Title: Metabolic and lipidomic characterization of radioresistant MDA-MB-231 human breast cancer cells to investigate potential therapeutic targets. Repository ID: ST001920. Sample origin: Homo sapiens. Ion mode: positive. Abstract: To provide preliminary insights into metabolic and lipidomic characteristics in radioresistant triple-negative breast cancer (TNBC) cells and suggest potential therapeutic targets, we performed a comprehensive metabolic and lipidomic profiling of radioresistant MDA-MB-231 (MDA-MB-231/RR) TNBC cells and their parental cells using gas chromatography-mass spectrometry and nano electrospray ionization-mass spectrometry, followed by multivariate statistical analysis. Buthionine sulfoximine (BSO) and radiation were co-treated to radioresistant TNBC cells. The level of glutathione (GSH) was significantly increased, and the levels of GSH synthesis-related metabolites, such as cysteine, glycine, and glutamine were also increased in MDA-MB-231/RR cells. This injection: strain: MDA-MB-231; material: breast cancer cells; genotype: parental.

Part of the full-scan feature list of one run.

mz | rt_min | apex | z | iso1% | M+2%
761.7 | 1.68 | 5.4e4 | - | - | -
787.2 | 1.68 | 1.1e5 | - | - | -
760.2 | 1.68 | 6.8e4 | - | - | -
819.1 | 1.68 | 5.4e4 | - | - | -
734.6 | 1.69 | 4.4e4 | - | - | -
720.4 | 1.69 | 4.3e4 | - | - | -
786.8 | 1.69 | 1.1e5 | - | - | -
732.5 | 1.70 | 6.3e4 | - | - | -
785.9 | 1.70 | 5.8e4 | - | - | -
804.1 | 1.70 | 5.7e4 | - | - | -
610.9 | 1.70 | 4.2e4 | - | - | -
762.1 | 1.70 | 3.9e4 | - | - | -
760.6 | 1.70 | 1.1e5 | - | - | -
788.5 | 1.70 | 6.0e4 | - | - | -
732.7 | 1.70 | 5.9e4 | - | - | -
595.0 | 1.70 | 4.0e4 | - | - | -
786.6 | 1.71 | 1.3e5 | - | - | -
1009.4 | 1.71 | 3.6e4 | - | - | -
803.0 | 1.71 | 9.7e4 | - | - | -
801.4 | 1.71 | 6.3e4 | - | - | -
804.6 | 1.71 | 4.2e4 | 1 | 38 | -
786.2 | 1.72 | 7.2e4 | - | - | -
786.1 | 1.72 | 4.5e4 | - | - | -
784.9 | 1.72 | 3.7e4 | - | - | -
819.0 | 1.72 | 4.8e4 | - | - | -
759.1 | 1.72 | 3.6e4 | - | - | -
789.1 | 1.73 | 4.5e4 | - | - | -
789.5 | 1.73 | 4.0e4 | - | - | -
578.6 | 1.73 | 4.3e4 | - | - | -
563.1 | 1.74 | 4.3e4 | 1 | 56 | -
802.4 | 1.74 | 6.2e4 | - | - | -
760.8 | 1.74 | 8.4e4 | - | - | -
1010.6 | 1.74 | 4.4e4 | - | - | -
610.9 | 1.74 | 3.6e4 | - | - | -
803.4 | 1.74 | 7.9e4 | 1 | 70 | -
818.7 | 1.74 | 5.6e4 | - | - | -
594.7 | 1.74 | 4.5e4 | - | - | -
732.5 | 1.75 | 6.1e4 | 1 | 62 | -
1011.9 | 1.75 | 7.2e4 | - | - | -
803.9 | 1.75 | 4.9e4 | - | - | -
